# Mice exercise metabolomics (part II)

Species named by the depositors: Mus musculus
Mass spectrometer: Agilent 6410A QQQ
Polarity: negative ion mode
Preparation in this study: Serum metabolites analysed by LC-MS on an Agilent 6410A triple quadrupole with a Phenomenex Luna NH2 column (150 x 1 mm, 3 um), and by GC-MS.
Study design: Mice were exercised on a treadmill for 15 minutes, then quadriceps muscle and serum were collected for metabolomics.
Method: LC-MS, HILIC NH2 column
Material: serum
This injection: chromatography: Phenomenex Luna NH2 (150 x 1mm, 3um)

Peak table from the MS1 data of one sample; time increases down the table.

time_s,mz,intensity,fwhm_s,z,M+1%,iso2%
261,213.186,1.9e3,12,-,-,-
261,274.053,1.7e3,77,-,-,-
261,115.077,1.4e3,83,-,-,-
261,162.842,7.3e2,7,-,-,-
262,316.065,8.1e2,24,-,-,-
262,262.062,7.7e2,30,-,-,-
263,394.976,9.0e2,130,-,-,-
263,211.065,8.9e2,44,-,-,-
265,326.029,7.1e2,9,-,-,-
267,230.989,1.3e3,30,-,-,-
268,235.183,1.2e3,51,-,-,-
269,325.027,9.3e2,17,-,-,-
269,136.936,8.7e2,32,-,-,-
269,257.925,7.4e2,14,-,-,-
271,286.915,1.7e3,8,-,-,-
271,417.073,1.5e3,47,-,-,-
272,288.910,1.2e3,68,-,-,-
272,177.043,8.2e2,16,-,-,-
272,286.102,6.9e2,13,-,-,-
274,288.068,7.5e2,56,-,-,-
274,444.972,7.5e2,15,-,-,-
274,276.050,7.1e2,14,-,-,-
274,281.247,6.8e2,12,-,-,-
275,269.246,7.2e2,5,-,-,-
277,325.022,1.1e3,101,-,-,-
277,241.217,1.0e3,16,-,-,-
277,806.992,7.4e2,14,-,-,-
278,199.806,1.2e3,87,-,-,-
278,332.918,7.2e2,39,-,-,-
278,225.079,6.8e2,7,-,-,-
279,274.054,2.0e3,35,1,19,40
279,130.994,1.8e3,167,-,-,-
279,177.046,8.6e2,14,-,-,-
280,208.072,2.0e3,235,-,-,-
281,365.033,6.9e2,96,-,-,-
282,250.983,6.4e2,13,-,-,-
283,129.093,1.1e3,30,-,-,-
284,330.084,7.5e2,29,-,-,-
284,174.957,6.7e2,50,-,-,-
285,312.909,1.3e3,123,1,29,-
285,250.042,9.2e2,46,-,-,-
287,176.985,8.7e2,42,-,-,-
287,271.159,8.5e2,23,-,-,-
287,173.956,6.8e2,5,-,-,-
288,152.939,6.9e2,85,-,-,-
289,316.064,8.7e2,53,-,-,-
289,314.907,8.6e2,41,-,-,-
289,309.174,8.4e2,17,-,-,-
289,234.003,8.0e2,6,-,-,-
289,194.988,7.9e2,27,-,-,-
290,152.884,8.5e2,29,-,-,-
290,213.016,7.6e2,6,-,-,-
290,144.068,6.4e2,38,-,-,-
292,59.016,2.2e3,91,-,-,-
293,494.969,8.5e2,18,-,-,-
294,345.090,1.4e3,127,-,-,-
294,330.922,1.2e3,15,-,-,-
294,271.093,8.6e2,7,-,-,-
296,230.989,1.4e3,8,-,-,-
296,180.993,1.3e3,25,-,-,-
296,177.042,1.0e3,41,-,-,-
296,209.936,8.7e2,54,-,-,-
297,135.973,8.3e2,76,-,-,-
298,1033.986,6.5e2,55,-,-,-
299,94.926,1.1e3,109,-,-,-
299,185.157,9.3e2,17,-,-,-
299,234.005,7.6e2,16,-,-,-
300,230.988,1.3e3,26,-,-,-
300,211.064,9.6e2,27,-,-,-
301,250.978,7.6e2,12,-,-,-
302,262.064,7.6e2,58,-,-,-
302,494.968,7.1e2,25,-,-,-
303,263.054,1.6e3,17,-,-,-
303,222.158,7.7e2,12,-,-,-
304,744.951,8.5e2,23,-,-,-
304,594.964,8.0e2,74,-,-,-
304,705.988,6.4e2,20,-,-,-
306,150.889,6.9e2,46,-,-,-
306,194.988,6.5e2,9,-,-,-
307,339.035,1.2e3,120,-,-,-
308,180.992,1.2e3,61,-,-,-
308,225.082,7.6e2,48,-,-,-
309,162.840,8.7e2,68,-,-,-
309,136.938,6.8e2,22,-,-,-
310,330.977,1.2e3,77,-,-,-
310,241.216,9.0e2,14,-,-,-
310,330.078,7.9e2,6,-,-,-
312,227.203,1.4e3,87,-,-,-
312,185.155,7.6e2,36,-,-,-
312,288.069,7.1e2,28,-,-,-
313,982.996,1.5e3,168,-,-,-
313,312.908,1.1e3,26,-,-,-
313,233.001,8.4e2,29,-,-,-
314,241.219,9.8e2,37,-,-,-
315,958.973,1.8e3,173,-,-,-
315,138.020,1.1e3,23,-,-,-
315,160.843,7.9e2,43,-,-,-
316,144.066,6.5e2,20,-,-,-
317,235.183,1.1e3,33,-,-,-
318,234.007,6.8e2,17,-,-,-
319,345.090,1.4e3,15,-,-,-
319,330.920,1.2e3,46,1,35,-
319,380.977,9.0e2,113,-,-,-
320,128.035,6.6e2,12,-,-,-
321,330.083,7.8e2,18,-,-,-
322,250.041,7.7e2,58,-,-,-
324,225.080,7.7e2,16,-,-,-
324,287.915,6.5e2,9,-,-,-
325,230.986,1.2e3,12,-,-,-
325,644.961,7.6e2,41,-,-,-
326,271.086,1.1e3,80,-,-,-
326,211.063,8.1e2,12,-,-,-
328,276.055,8.3e2,47,-,-,-
328,286.105,7.6e2,56,-,-,-
328,288.069,6.9e2,10,-,-,-
329,194.907,9.6e2,34,-,-,-
329,365.030,7.3e2,15,-,-,-
330,288.911,1.0e3,27,-,-,-
331,280.985,1.2e3,246,-,-,-
331,116.969,7.8e2,14,-,-,-
332,444.975,8.5e2,60,-,-,-
332,232.998,6.9e2,12,-,-,-
333,332.917,1.0e3,45,-,-,-
333,316.063,7.8e2,29,-,-,-
334,256.238,1.5e3,41,-,-,-
334,211.066,6.7e2,12,-,-,-
335,195.812,2.0e3,196,-,-,-
335,209.071,9.4e2,32,-,-,-
335,250.977,7.3e2,13,-,-,-
336,345.089,1.3e3,7,-,-,-
337,334.145,7.5e2,7,-,-,-
337,234.923,6.5e2,15,-,-,-
338,326.031,7.5e2,11,-,-,-
338,314.905,6.5e2,37,-,-,-
338,234.006,6.4e2,20,-,-,-
339,276.050,8.6e2,34,-,-,-
339,341.031,6.8e2,23,-,-,-
341,248.045,2.1e3,209,-,-,-
342,288.913,9.3e2,8,-,-,-
342,177.040,9.3e2,15,-,-,-
342,160.843,8.9e2,39,-,-,-
342,330.080,8.4e2,14,-,-,-
342,129.094,8.1e2,25,-,-,-
343,1040.039,1.4e3,176,-,-,-
343,230.990,1.3e3,15,-,-,-
343,345.094,1.1e3,8,-,-,-
343,158.128,9.9e2,41,-,-,-
344,209.934,8.8e2,12,-,-,-
345,209.069,7.7e2,16,-,-,-
345,144.067,7.1e2,58,-,-,-
345,190.014,6.9e2,11,-,-,-
346,325.021,1.3e3,46,-,-,-
346,116.966,8.6e2,22,-,-,-
346,152.885,8.0e2,14,-,-,-
346,257.927,7.9e2,16,-,-,-
346,365.035,7.7e2,26,-,-,-
347,329.092,7.7e2,14,-,-,-
347,194.988,7.4e2,67,-,-,-
347,806.991,7.4e2,35,-,-,-
348,176.984,1.0e3,22,-,-,-
348,288.909,9.6e2,14,-,-,-
349,339.036,1.0e3,21,-,-,-
351,277.052,6.4e2,19,-,-,-
352,154.948,2.0e3,321,-,-,-
354,417.074,1.5e3,110,-,-,-
354,345.090,1.1e3,10,-,-,-
354,194.911,1.0e3,12,-,-,-
354,135.971,7.8e2,11,-,-,-
354,177.045,7.6e2,4,-,-,-
354,209.937,6.5e2,6,-,-,-
355,250.984,6.8e2,20,-,-,-
355,211.065,6.8e2,13,-,-,-
356,241.219,1.1e3,21,-,-,-
357,233.000,7.8e2,30,-,-,-
357,430.974,6.8e2,79,-,-,-
358,284.269,9.2e2,49,-,-,-
358,262.063,8.1e2,21,-,-,-
359,330.976,1.2e3,37,-,-,-
359,312.909,1.2e3,62,-,-,-
359,211.067,6.8e2,11,-,-,-
360,225.081,7.8e2,22,-,-,-
361,325.022,1.0e3,5,-,-,-
361,594.960,9.6e2,16,-,-,-
362,330.920,1.5e3,92,-,-,-
362,235.183,1.2e3,27,-,-,-
363,209.068,1.0e3,27,-,-,-
363,194.908,8.3e2,10,-,-,-
363,331.098,7.4e2,7,-,-,-
363,174.956,7.2e2,20,-,-,-
363,209.933,7.1e2,18,-,-,-
363,347.086,6.8e2,9,-,-,-
364,177.041,1.1e3,12,-,-,-
365,233.925,6.5e2,34,-,-,-
366,121.031,1.0e3,50,-,-,-
367,276.054,8.2e2,28,-,-,-
368,326.029,7.7e2,52,-,-,-
371,744.955,7.3e2,32,-,-,-
371,314.905,7.0e2,18,-,-,-
371,152.939,6.7e2,77,-,-,-
372,444.971,6.7e2,10,-,-,-
